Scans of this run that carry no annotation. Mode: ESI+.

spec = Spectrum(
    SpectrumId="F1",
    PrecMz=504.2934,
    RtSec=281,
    x=np.array([486.253, 293.171, 177.085, 139.007, 162.050, 449.213, 488.252, 488.879, 122.102, 249.156, 193.080, 209.133, 489.302, 237.144, 242.095, 323.117, 350.076, 471.251, 443.268, 463.193, 398.189, 320.254]),
    intensity=np.array([999, 979, 734, 642, 591, 581, 581, 581, 571, 571, 540, 540, 540, 530, 530, 530, 520, 520, 510, 510, 500, 489])
)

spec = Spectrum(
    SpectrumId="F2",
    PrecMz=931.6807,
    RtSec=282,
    x=np.array([466.317, 430.296, 448.306, 412.283, 467.321, 413.288, 431.294, 449.305, 468.329, 432.300, 337.244, 320.240, 488.299, 450.310, 467.198, 430.370, 513.255, 539.283, 431.953, 339.251, 414.281, 884.443]),
    intensity=np.array([999, 922, 769, 452, 335, 299, 241, 235, 193, 180, 134, 121, 105, 103, 101, 100, 100, 98, 94, 90, 82, 82])
)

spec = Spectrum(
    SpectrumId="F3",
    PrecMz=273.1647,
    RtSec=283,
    x=np.array([244.131, 253.140, 203.090, 231.146, 121.101, 168.089, 236.131, 266.207, 217.122, 206.113, 236.979, 271.188, 184.083, 244.059, 219.103]),
    intensity=np.array([999, 830, 459, 404, 338, 338, 290, 279, 272, 268, 261, 253, 250, 250, 246])
)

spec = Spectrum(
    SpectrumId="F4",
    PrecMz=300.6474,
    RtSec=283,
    x=np.array([244.133, 107.083, 231.136, 181.157, 226.114, 282.767, 193.783, 168.091, 207.954, 220.948, 159.116, 214.100, 185.902, 262.136, 182.083, 222.139, 131.089, 137.026, 211.106, 288.695, 253.136]),
    intensity=np.array([999, 774, 747, 666, 621, 621, 603, 576, 576, 576, 567, 567, 558, 558, 549, 540, 531, 531, 522, 522, 504])
)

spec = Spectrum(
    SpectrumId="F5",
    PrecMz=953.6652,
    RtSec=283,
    x=np.array([488.295, 489.301, 249.103, 199.074, 791.194, 470.154, 805.115, 826.739, 843.943, 139.919, 614.814, 271.116, 503.187, 731.643, 689.259, 744.929, 330.170, 510.279, 467.332, 445.160, 225.109, 485.221]),
    intensity=np.array([999, 414, 239, 209, 198, 195, 195, 195, 182, 175, 168, 165, 165, 151, 148, 148, 141, 131, 124, 121, 118, 118])
)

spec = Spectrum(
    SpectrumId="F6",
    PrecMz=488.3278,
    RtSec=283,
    x=np.array([470.284, 413.268, 319.235, 471.295, 414.290, 199.144, 211.129, 330.930, 379.172, 478.410, 414.278, 160.818, 265.094, 239.929, 434.259, 324.348, 268.951, 341.123, 454.810, 380.072, 472.304, 211.065]),
    intensity=np.array([999, 986, 693, 626, 486, 426, 413, 406, 393, 386, 380, 360, 360, 353, 346, 340, 333, 333, 333, 320, 313, 300])
)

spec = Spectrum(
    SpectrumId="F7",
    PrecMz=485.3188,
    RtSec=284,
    x=np.array([413.293, 483.335, 138.060, 416.012, 311.159, 363.408, 405.810, 343.996, 377.895, 238.122, 319.923, 163.151, 223.100, 393.102, 295.150, 219.103, 312.912, 386.892, 412.272, 341.123, 407.230, 414.285]),
    intensity=np.array([999, 771, 695, 695, 684, 673, 640, 630, 630, 619, 619, 608, 576, 554, 543, 521, 521, 521, 521, 510, 510, 510])
)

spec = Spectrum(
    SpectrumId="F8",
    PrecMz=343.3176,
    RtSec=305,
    x=np.array([240.230, 241.237, 195.911, 245.167, 258.907, 228.114, 137.101, 249.946, 271.946, 183.177, 245.108, 255.113, 186.921, 237.049, 248.949, 153.053, 260.893, 288.002, 264.900, 295.193, 179.909, 331.217]),
    intensity=np.array([999, 268, 205, 180, 171, 165, 156, 150, 141, 138, 138, 138, 135, 135, 135, 132, 132, 132, 129, 129, 123, 123])
)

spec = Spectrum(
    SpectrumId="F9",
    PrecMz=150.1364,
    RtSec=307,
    x=np.array([135.104, 134.095, 120.079, 136.108, 107.071, 106.064, 134.940, 91.056, 94.062, 103.050, 133.078, 122.090, 108.076, 118.061, 135.147, 117.068]),
    intensity=np.array([999, 548, 237, 179, 107, 73, 59, 35, 34, 33, 32, 30, 27, 25, 24, 21])
)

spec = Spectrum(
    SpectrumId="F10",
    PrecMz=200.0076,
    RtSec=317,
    x=np.array([176.980, 140.960, 114.956, 156.961, 122.947, 139.949, 158.969, 194.987, 138.955, 168.965, 125.932, 101.947, 141.025, 150.958, 174.888, 139.040, 151.954, 128.105, 157.964, 175.104, 142.015, 142.955]),
    intensity=np.array([999, 921, 410, 407, 377, 357, 320, 306, 286, 266, 246, 229, 229, 229, 229, 222, 215, 202, 202, 198, 185, 185])
)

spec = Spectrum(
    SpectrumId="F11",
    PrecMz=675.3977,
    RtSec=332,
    x=np.array([259.206, 161.132, 231.211, 352.254, 189.165, 175.115, 241.194, 260.208, 171.117, 133.100, 163.149, 163.059, 145.100, 145.049, 163.109, 307.191, 127.039, 167.100, 159.117, 186.141, 230.202, 176.159]),
    intensity=np.array([999, 523, 417, 338, 331, 322, 320, 307, 302, 257, 255, 225, 212, 196, 187, 174, 165, 162, 160, 151, 151, 149])
)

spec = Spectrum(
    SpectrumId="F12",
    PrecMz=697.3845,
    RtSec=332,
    x=np.array([422.840, 357.149, 407.203, 695.319, 308.990, 511.358, 175.109, 333.171, 253.146, 357.657, 630.731, 552.748, 236.100, 323.085, 496.269, 237.101, 415.700, 567.263, 641.352, 317.170, 395.208, 449.213]),
    intensity=np.array([999, 854, 825, 753, 738, 738, 724, 724, 709, 709, 709, 695, 681, 681, 681, 651, 622, 622, 593, 579, 579, 579])
)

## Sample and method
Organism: Acropora yongei
Acquired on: maXis
Run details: method: C18 UPLC, positive ESI, maXis Q-TOF; extract: 70% methanol; material: coral tissue extract
Project: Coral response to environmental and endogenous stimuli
